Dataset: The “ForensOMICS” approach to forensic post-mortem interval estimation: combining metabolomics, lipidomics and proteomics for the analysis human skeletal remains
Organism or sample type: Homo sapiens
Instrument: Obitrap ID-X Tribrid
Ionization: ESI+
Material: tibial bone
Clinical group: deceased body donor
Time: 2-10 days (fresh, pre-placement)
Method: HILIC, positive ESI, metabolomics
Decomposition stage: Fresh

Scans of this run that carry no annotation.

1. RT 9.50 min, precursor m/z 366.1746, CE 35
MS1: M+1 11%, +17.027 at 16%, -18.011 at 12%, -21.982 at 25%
163.184 : 6%
184.786 : 8%
206.924 : 6%
301.127 : 10%
336.164 : 14%
348.164 : 14%
366.175 : 100%

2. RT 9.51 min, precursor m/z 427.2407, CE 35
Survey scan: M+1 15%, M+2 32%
70.065 : 43%
89.868 : 21%
142.041 : 18%
237.133 : 21%
247.228 : 18%
254.160 : 20%
299.240 : 17%
344.736 : 17%
375.178 : 22%
427.241 : 100%

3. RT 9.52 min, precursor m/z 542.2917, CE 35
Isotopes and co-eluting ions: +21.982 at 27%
179.881 : 39%
350.216 : 37%
387.261 : 39%
433.457 : 35%
542.291 : 100%

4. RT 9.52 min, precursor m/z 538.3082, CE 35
89.059 : 100%
133.085 : 95%
200.079 : 86%
219.866 : 98%
242.937 : 85%
286.211 : 95%
431.687 : 94%

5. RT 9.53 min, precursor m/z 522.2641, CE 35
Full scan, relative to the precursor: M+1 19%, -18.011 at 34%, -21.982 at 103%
72.585 : 6%
74.198 : 7%
88.152 : 7%
90.670 : 7%
125.607 : 6%
130.445 : 6%
146.433 : 6%
173.458 : 53%
173.470 : 14%
218.294 : 6%
302.620 : 7%
357.845 : 8%
404.971 : 8%
522.264 : 100%

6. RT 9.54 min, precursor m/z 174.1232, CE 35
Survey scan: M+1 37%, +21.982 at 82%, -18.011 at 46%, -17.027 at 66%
56.049 : 82%
58.065 : 60%
76.045 : 48%
84.080 : 79%
112.075 : 81%
157.097 : 100%
163.888 : 52%
167.971 : 45%

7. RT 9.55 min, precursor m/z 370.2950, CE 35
70.065 : 100%
86.928 : 20%
111.936 : 15%
130.861 : 15%
133.086 : 18%
169.209 : 17%
183.076 : 22%
185.128 : 36%
313.186 : 20%

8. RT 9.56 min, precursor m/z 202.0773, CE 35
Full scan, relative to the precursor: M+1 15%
63.089 : 4%
69.989 : 3%
70.097 : 3%
89.993 : 3%
156.888 : 3%
202.077 : 100%

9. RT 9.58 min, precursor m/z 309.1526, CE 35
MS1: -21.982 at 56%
59.049 : 41%
69.956 : 9%
70.902 : 12%
81.932 : 10%
90.976 : 14%
160.133 : 25%
309.153 : 100%

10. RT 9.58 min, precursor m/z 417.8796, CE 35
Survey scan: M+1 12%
90.976 : 100%
99.011 : 19%
104.976 : 18%
105.099 : 17%
154.181 : 17%
163.010 : 16%
281.903 : 34%

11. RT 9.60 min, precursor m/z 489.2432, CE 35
80.947 : 10%
90.976 : 19%
92.874 : 6%
122.076 : 5%
151.112 : 6%
158.964 : 7%
216.922 : 11%
224.002 : 7%
226.951 : 11%
298.269 : 6%
489.242 : 100%

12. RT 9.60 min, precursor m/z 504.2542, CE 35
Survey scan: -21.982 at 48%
88.041 : 9%
172.002 : 10%
405.185 : 19%
431.380 : 12%
444.715 : 10%
504.253 : 100%

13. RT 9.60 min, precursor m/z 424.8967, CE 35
89.084 : 23%
90.976 : 100%
201.118 : 23%
220.934 : 92%
239.148 : 29%
288.921 : 81%

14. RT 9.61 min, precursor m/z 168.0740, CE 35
84.959 : 67%
108.902 : 40%
168.074 : 100%

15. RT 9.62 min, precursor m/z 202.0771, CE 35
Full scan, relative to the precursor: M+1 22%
74.973 : 3%
96.064 : 4%
159.844 : 3%
185.107 : 3%
202.077 : 100%

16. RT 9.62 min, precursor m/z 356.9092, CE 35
90.976 : 100%
123.129 : 14%
162.821 : 13%
185.043 : 15%
194.098 : 17%
220.934 : 60%
288.921 : 30%
296.294 : 20%
309.257 : 14%
342.040 : 16%

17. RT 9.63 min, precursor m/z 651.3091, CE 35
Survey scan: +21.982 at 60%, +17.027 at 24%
89.059 : 38%
133.085 : 35%
149.998 : 34%
186.122 : 29%
216.127 : 27%
296.124 : 44%
409.171 : 45%
448.183 : 34%
453.245 : 52%
466.192 : 100%
564.047 : 30%
634.279 : 31%

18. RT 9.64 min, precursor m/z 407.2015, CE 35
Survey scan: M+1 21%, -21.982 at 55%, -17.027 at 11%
74.880 : 3%
167.865 : 3%
235.116 : 4%
251.111 : 9%
279.105 : 5%
308.132 : 15%
356.697 : 5%
399.294 : 3%
407.201 : 100%

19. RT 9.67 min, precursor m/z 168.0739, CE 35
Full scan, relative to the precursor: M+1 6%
84.959 : 100%
165.807 : 46%
168.074 : 61%

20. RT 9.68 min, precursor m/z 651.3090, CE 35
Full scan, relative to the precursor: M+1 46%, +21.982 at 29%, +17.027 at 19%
108.962 : 29%
143.903 : 34%
166.024 : 30%
181.060 : 45%
268.127 : 60%
296.124 : 40%
356.191 : 47%
409.172 : 81%
453.245 : 100%
466.190 : 53%
472.817 : 27%
472.858 : 30%
633.298 : 80%

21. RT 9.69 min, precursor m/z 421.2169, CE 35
80.947 : 26%
90.976 : 24%
123.833 : 8%
202.035 : 8%
216.922 : 21%
226.951 : 13%
421.216 : 100%

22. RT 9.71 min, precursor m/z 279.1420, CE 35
57.070 : 5%
59.035 : 5%
81.069 : 6%
114.940 : 5%
117.122 : 5%
126.941 : 5%
149.023 : 30%
173.051 : 9%
201.046 : 23%
219.056 : 100%
220.130 : 5%
260.981 : 5%
279.142 : 5%

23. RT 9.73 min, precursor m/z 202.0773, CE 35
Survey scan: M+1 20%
53.942 : 3%
64.944 : 3%
114.988 : 3%
115.086 : 4%
134.858 : 3%
170.137 : 3%
202.077 : 100%

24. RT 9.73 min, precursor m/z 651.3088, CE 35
89.059 : 98%
89.871 : 80%
102.924 : 67%
124.921 : 69%
148.973 : 68%
223.862 : 79%
383.982 : 73%
393.064 : 76%
454.884 : 87%
487.159 : 93%
502.162 : 86%
511.678 : 100%
515.048 : 76%
560.186 : 81%

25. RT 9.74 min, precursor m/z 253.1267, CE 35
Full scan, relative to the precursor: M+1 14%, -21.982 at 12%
58.231 : 9%
58.642 : 8%
67.054 : 9%
83.834 : 8%
113.340 : 8%
147.341 : 10%
147.351 : 16%
147.359 : 17%
147.369 : 13%
147.378 : 9%
148.360 : 9%
173.459 : 18%
184.889 : 23%
253.126 : 100%

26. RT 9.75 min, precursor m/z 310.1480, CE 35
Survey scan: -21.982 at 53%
62.184 : 12%
74.817 : 12%
84.264 : 14%
87.192 : 13%
126.870 : 14%
130.715 : 12%
134.518 : 14%
173.457 : 66%
173.466 : 26%
182.519 : 11%
239.998 : 11%
310.148 : 100%

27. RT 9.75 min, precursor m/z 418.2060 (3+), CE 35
147.344 : 4%
147.354 : 5%
147.364 : 5%
173.460 : 7%
207.077 : 3%
242.777 : 3%
281.903 : 5%
297.423 : 3%
319.136 : 8%
410.063 : 3%
418.205 : 100%
600.954 : 3%
670.116 : 3%
939.321 : 3%

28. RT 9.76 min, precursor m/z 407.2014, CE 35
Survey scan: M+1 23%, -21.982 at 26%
68.978 : 2%
71.959 : 2%
104.124 : 2%
139.823 : 2%
166.047 : 2%
208.106 : 3%
245.824 : 2%
256.724 : 2%
260.086 : 2%
313.804 : 2%
317.047 : 2%
362.178 : 4%
407.201 : 100%

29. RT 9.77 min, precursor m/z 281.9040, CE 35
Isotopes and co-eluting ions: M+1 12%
66.695 : 28%
81.506 : 28%
90.976 : 100%
97.197 : 28%
104.269 : 33%
147.339 : 31%
147.347 : 54%
147.357 : 75%
147.365 : 70%
147.374 : 43%
150.998 : 37%
173.458 : 42%
173.465 : 56%

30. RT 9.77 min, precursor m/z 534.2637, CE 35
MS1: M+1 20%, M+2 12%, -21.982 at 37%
89.059 : 6%
133.085 : 4%
186.125 : 3%
195.828 : 3%
396.673 : 3%
435.196 : 6%
461.209 : 4%
504.254 : 4%
516.256 : 3%
534.263 : 100%

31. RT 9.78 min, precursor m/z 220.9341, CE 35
67.864 : 27%
90.976 : 100%
100.978 : 29%
134.914 : 24%
147.344 : 42%
147.354 : 57%
147.364 : 49%
147.372 : 38%
173.463 : 70%
196.514 : 28%
199.310 : 25%

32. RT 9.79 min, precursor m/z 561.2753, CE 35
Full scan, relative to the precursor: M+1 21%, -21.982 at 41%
86.886 : 3%
98.980 : 3%
155.122 : 3%
193.880 : 3%
261.271 : 3%
339.366 : 3%
379.959 : 3%
388.194 : 3%
419.747 : 3%
474.745 : 3%
494.677 : 3%
536.275 : 3%
543.264 : 3%
561.276 : 100%

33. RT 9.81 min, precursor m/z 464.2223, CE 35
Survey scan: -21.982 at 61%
86.060 : 4%
89.059 : 7%
101.086 : 3%
239.111 : 4%
260.123 : 4%
277.127 : 4%
330.286 : 3%
348.164 : 6%
464.223 : 100%

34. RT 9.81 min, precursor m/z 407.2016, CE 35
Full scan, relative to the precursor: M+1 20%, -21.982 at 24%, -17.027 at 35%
72.990 : 3%
73.963 : 4%
169.997 : 4%
208.106 : 5%
226.104 : 4%
260.018 : 5%
265.127 : 4%
302.357 : 4%
313.785 : 3%
362.179 : 5%
386.147 : 4%
407.201 : 100%

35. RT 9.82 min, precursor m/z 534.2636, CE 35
87.902 : 5%
89.059 : 16%
94.039 : 5%
133.085 : 7%
198.854 : 5%
209.829 : 4%
252.062 : 4%
258.191 : 4%
260.971 : 4%
284.910 : 5%
348.928 : 5%
407.956 : 4%
407.992 : 5%
534.264 : 100%

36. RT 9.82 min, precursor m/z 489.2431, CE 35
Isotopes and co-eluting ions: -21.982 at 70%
89.059 : 9%
124.982 : 8%
177.112 : 9%
189.040 : 8%
215.236 : 7%
260.309 : 8%
277.015 : 7%
390.174 : 11%
425.106 : 9%
489.243 : 100%

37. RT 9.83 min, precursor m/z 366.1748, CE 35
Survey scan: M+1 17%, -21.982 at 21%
99.114 : 7%
105.113 : 7%
125.943 : 7%
265.126 : 8%
272.049 : 8%
315.149 : 9%
322.149 : 10%
366.175 : 100%

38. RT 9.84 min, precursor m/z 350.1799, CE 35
69.968 : 11%
90.976 : 29%
102.947 : 10%
124.066 : 14%
127.881 : 11%
218.888 : 11%
281.904 : 16%
320.119 : 11%
350.181 : 100%

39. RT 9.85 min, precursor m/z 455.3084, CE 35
91.954 : 34%
127.049 : 36%
142.133 : 37%
279.860 : 37%
286.986 : 36%
442.066 : 37%
451.426 : 33%
455.307 : 100%

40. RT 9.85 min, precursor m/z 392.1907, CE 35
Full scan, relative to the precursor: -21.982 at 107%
104.079 : 7%
175.830 : 7%
264.131 : 12%
293.122 : 11%
308.738 : 6%
354.945 : 6%
392.190 : 100%

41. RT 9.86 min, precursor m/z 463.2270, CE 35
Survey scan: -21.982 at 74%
73.002 : 88%
95.011 : 90%
101.059 : 74%
133.086 : 88%
154.961 : 78%
168.212 : 83%
325.253 : 100%
348.923 : 79%

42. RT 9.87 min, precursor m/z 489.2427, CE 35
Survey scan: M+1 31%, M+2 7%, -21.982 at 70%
90.976 : 3%
105.012 : 2%
175.806 : 2%
185.043 : 2%
194.183 : 2%
212.885 : 2%
216.922 : 2%
229.063 : 2%
276.726 : 2%
361.184 : 5%
371.782 : 2%
390.098 : 2%
390.175 : 14%
489.242 : 100%

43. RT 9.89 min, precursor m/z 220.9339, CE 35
53.418 : 23%
54.025 : 24%
56.669 : 22%
67.192 : 23%
90.976 : 100%
99.224 : 22%
147.329 : 24%
147.339 : 22%
147.349 : 28%
147.358 : 55%
147.366 : 33%
147.376 : 27%
173.461 : 43%
176.417 : 23%

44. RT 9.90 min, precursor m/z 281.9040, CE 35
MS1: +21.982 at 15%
65.477 : 19%
72.086 : 17%
72.837 : 16%
90.976 : 62%
91.289 : 19%
91.672 : 17%
95.626 : 18%
101.671 : 22%
107.410 : 17%
130.364 : 22%
169.492 : 18%
173.461 : 100%
249.701 : 18%
253.562 : 19%

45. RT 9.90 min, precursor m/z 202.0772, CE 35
79.094 : 3%
82.986 : 3%
102.091 : 3%
116.032 : 3%
157.010 : 3%
202.077 : 100%

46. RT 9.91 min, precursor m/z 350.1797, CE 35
90.976 : 96%
184.788 : 22%
195.214 : 23%
281.903 : 36%
350.183 : 100%

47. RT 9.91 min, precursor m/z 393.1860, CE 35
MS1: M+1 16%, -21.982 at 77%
63.096 : 7%
114.000 : 8%
114.898 : 7%
139.004 : 10%
147.896 : 10%
189.086 : 20%
380.377 : 8%
393.185 : 100%

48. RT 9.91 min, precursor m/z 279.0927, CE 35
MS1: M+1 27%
58.020 : 38%
59.235 : 35%
73.412 : 38%
78.878 : 37%
83.656 : 34%
147.322 : 36%
147.331 : 51%
147.340 : 60%
147.349 : 60%
147.357 : 59%
147.367 : 62%
147.376 : 47%
173.460 : 100%
214.570 : 39%

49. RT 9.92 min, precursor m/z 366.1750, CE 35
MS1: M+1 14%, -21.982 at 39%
61.979 : 10%
84.926 : 9%
243.790 : 11%
252.152 : 8%
366.175 : 100%

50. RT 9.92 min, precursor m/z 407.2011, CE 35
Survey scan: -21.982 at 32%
70.024 : 10%
75.990 : 13%
96.052 : 11%
101.922 : 12%
112.100 : 11%
133.821 : 11%
150.188 : 11%
175.925 : 11%
244.825 : 12%
253.950 : 12%
407.201 : 100%

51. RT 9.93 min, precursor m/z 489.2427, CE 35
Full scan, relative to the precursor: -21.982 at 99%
82.941 : 6%
89.059 : 7%
89.957 : 6%
96.968 : 5%
219.899 : 6%
239.295 : 7%
278.245 : 6%
489.243 : 100%

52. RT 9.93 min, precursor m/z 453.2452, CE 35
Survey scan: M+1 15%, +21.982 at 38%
70.065 : 17%
90.114 : 12%
186.123 : 17%
187.234 : 14%
231.002 : 15%
263.025 : 13%
337.919 : 18%
453.246 : 100%

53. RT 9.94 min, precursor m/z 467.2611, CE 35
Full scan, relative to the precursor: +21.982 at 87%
70.065 : 100%
89.059 : 70%
127.086 : 55%
221.252 : 39%
242.150 : 46%
250.920 : 39%
306.729 : 40%
324.954 : 38%
339.202 : 64%
397.079 : 40%
408.285 : 42%

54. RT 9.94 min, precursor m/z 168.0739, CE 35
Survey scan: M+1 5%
53.936 : 33%
84.959 : 90%
85.963 : 27%
137.864 : 28%
168.074 : 100%

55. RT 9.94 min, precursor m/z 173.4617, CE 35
50.350 : 24%
50.500 : 25%
51.328 : 22%
60.259 : 24%
70.065 : 29%
77.140 : 25%
79.585 : 26%
80.074 : 25%
80.802 : 23%
83.153 : 23%
113.202 : 25%
116.779 : 23%
160.965 : 21%
173.465 : 100%

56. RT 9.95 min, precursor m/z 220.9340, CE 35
56.006 : 16%
67.054 : 17%
90.976 : 100%
198.075 : 17%
209.888 : 18%

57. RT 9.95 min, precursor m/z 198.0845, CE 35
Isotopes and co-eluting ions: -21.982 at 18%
57.909 : 48%
58.065 : 52%
91.054 : 100%
110.071 : 94%

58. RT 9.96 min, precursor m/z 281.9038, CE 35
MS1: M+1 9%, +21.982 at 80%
78.904 : 54%
89.927 : 63%
90.976 : 100%

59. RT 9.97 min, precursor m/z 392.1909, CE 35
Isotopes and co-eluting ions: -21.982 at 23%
104.961 : 3%
106.102 : 3%
110.984 : 3%
220.156 : 3%
221.059 : 3%
222.121 : 5%
223.825 : 3%
238.732 : 2%
296.741 : 2%
305.080 : 3%
328.245 : 3%
361.965 : 3%
392.190 : 100%

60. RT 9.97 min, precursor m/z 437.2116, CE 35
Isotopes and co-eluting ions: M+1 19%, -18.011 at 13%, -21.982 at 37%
100.109 : 2%
110.141 : 2%
127.876 : 2%
144.125 : 2%
147.054 : 2%
190.192 : 3%
208.810 : 2%
222.119 : 2%
238.114 : 4%
279.141 : 5%
322.148 : 3%
407.198 : 4%
419.199 : 8%
437.209 : 100%

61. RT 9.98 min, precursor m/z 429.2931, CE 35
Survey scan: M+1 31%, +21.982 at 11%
101.070 : 11%
112.087 : 10%
115.086 : 13%
261.082 : 9%
356.794 : 8%
429.292 : 100%

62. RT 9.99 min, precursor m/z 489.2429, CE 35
128.995 : 20%
448.763 : 25%
473.060 : 27%
489.242 : 100%

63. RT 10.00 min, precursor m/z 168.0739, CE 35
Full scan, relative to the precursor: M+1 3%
55.905 : 20%
56.964 : 18%
84.959 : 31%
102.932 : 17%
124.905 : 17%
168.074 : 100%

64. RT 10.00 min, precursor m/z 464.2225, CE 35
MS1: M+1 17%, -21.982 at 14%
89.059 : 4%
90.101 : 2%
133.085 : 2%
192.098 : 2%
265.126 : 6%
322.148 : 4%
407.435 : 3%
461.690 : 3%
464.222 : 100%

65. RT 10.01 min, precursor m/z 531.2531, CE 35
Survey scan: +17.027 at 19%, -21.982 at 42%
105.011 : 2%
193.083 : 2%
361.184 : 6%
383.345 : 2%
432.184 : 10%
463.227 : 2%
531.252 : 100%

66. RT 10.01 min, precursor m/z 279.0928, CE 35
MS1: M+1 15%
77.881 : 56%
132.073 : 67%
161.024 : 64%
166.058 : 60%
250.868 : 59%
251.110 : 100%
253.934 : 65%
263.111 : 72%

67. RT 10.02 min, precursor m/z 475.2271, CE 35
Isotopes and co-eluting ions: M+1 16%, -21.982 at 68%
119.880 : 2%
137.901 : 2%
362.180 : 2%
378.176 : 3%
403.453 : 2%
406.170 : 3%
410.152 : 2%
419.177 : 2%
437.377 : 2%
475.227 : 100%

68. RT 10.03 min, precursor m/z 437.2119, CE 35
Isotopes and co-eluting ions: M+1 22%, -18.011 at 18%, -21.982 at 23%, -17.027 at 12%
164.920 : 5%
238.115 : 5%
348.165 : 4%
393.186 : 16%
437.211 : 100%

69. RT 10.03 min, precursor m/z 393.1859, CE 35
67.990 : 5%
83.924 : 5%
83.937 : 5%
90.976 : 5%
107.142 : 5%
138.101 : 6%
166.962 : 5%
194.089 : 7%
257.003 : 7%
280.080 : 6%
310.728 : 6%
375.175 : 6%
393.187 : 100%

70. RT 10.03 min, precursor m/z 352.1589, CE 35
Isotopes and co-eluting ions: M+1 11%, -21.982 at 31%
96.103 : 7%
176.975 : 7%
199.112 : 6%
276.722 : 7%
304.138 : 9%
322.148 : 9%
334.148 : 14%
352.159 : 100%

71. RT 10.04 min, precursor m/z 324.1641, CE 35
90.976 : 8%
105.032 : 6%
167.048 : 6%
289.828 : 7%
324.163 : 100%

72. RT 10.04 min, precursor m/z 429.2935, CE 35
70.065 : 23%
203.869 : 19%
211.119 : 23%
395.991 : 22%
429.292 : 100%

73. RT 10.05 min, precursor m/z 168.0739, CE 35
56.013 : 27%
56.965 : 31%
61.970 : 28%
78.038 : 33%
84.959 : 100%
88.868 : 31%
90.005 : 30%
103.053 : 30%
104.894 : 30%
123.924 : 30%

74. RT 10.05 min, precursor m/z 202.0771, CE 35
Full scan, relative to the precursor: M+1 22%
65.059 : 4%
99.998 : 3%
123.872 : 3%
133.841 : 3%
169.821 : 3%
202.077 : 100%

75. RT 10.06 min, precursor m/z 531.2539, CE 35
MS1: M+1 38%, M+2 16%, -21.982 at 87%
135.928 : 3%
172.092 : 3%
246.118 : 3%
290.786 : 3%
310.033 : 3%
344.962 : 3%
361.185 : 3%
432.184 : 14%
487.259 : 3%
492.125 : 3%
496.399 : 3%
497.909 : 3%
531.253 : 100%

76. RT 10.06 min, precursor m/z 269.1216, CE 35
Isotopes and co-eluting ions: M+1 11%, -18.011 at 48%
100.899 : 9%
110.071 : 10%
187.149 : 9%
225.095 : 14%
247.091 : 9%
269.121 : 100%

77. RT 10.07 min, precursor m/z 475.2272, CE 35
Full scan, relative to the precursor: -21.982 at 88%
88.969 : 22%
100.864 : 25%
161.939 : 23%
301.931 : 22%
322.764 : 22%
364.213 : 25%
408.485 : 28%
475.227 : 100%

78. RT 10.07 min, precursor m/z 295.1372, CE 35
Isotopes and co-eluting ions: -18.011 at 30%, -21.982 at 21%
90.976 : 23%
98.036 : 4%
153.053 : 5%
158.964 : 9%
287.742 : 4%
295.137 : 100%

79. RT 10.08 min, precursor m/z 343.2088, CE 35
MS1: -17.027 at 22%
70.065 : 100%
71.053 : 46%
91.943 : 51%
99.024 : 44%
111.001 : 45%
112.842 : 57%
112.867 : 42%
145.914 : 56%
188.976 : 43%
207.175 : 48%
240.232 : 48%
271.855 : 46%
274.037 : 42%
343.208 : 82%

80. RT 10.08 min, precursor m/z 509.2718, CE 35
115.034 : 44%
160.009 : 49%
171.076 : 62%
215.946 : 50%
242.150 : 69%
339.202 : 100%
509.272 : 86%

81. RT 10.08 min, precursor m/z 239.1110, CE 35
59.087 : 17%
89.059 : 100%
89.062 : 17%
97.001 : 17%
110.853 : 19%
127.056 : 14%
156.982 : 16%
239.111 : 76%

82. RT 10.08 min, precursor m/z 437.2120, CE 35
95.521 : 24%
108.196 : 22%
142.498 : 23%
162.232 : 22%
173.456 : 42%
173.465 : 100%
179.278 : 21%
437.210 : 97%

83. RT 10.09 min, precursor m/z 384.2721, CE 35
70.065 : 26%
129.102 : 22%
211.155 : 28%
270.096 : 14%
384.271 : 100%

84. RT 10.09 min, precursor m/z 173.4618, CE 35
55.871 : 15%
57.413 : 18%
57.829 : 16%
63.170 : 17%
64.311 : 17%
65.724 : 16%
86.902 : 16%
91.240 : 15%
95.591 : 16%
115.701 : 14%
119.196 : 16%
143.637 : 17%
167.314 : 19%
173.461 : 100%

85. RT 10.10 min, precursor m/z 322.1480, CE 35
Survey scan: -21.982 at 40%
110.151 : 93%
115.075 : 81%
129.151 : 83%
193.904 : 93%
303.330 : 100%

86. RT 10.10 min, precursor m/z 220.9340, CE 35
71.911 : 18%
90.976 : 100%
91.054 : 25%
142.980 : 19%
155.050 : 20%
169.062 : 22%

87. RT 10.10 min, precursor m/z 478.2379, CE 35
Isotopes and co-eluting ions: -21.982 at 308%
107.105 : 14%
269.746 : 16%
285.736 : 18%
478.238 : 100%

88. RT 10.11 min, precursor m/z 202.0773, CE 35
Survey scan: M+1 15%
59.196 : 3%
61.392 : 3%
61.396 : 3%
69.483 : 3%
84.018 : 3%
99.213 : 3%
112.442 : 4%
173.457 : 9%
181.409 : 4%
202.077 : 100%

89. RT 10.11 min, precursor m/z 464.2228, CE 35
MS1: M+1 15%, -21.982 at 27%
73.028 : 3%
87.072 : 4%
89.059 : 6%
99.135 : 4%
133.086 : 6%
159.010 : 3%
209.835 : 4%
220.815 : 4%
238.870 : 3%
271.060 : 4%
464.222 : 100%

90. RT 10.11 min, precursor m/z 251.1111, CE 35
59.049 : 100%
61.083 : 18%
91.108 : 17%
95.987 : 19%
98.984 : 49%
251.111 : 37%

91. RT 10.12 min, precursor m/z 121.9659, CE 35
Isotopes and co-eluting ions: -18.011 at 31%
75.049 : 91%
82.093 : 100%
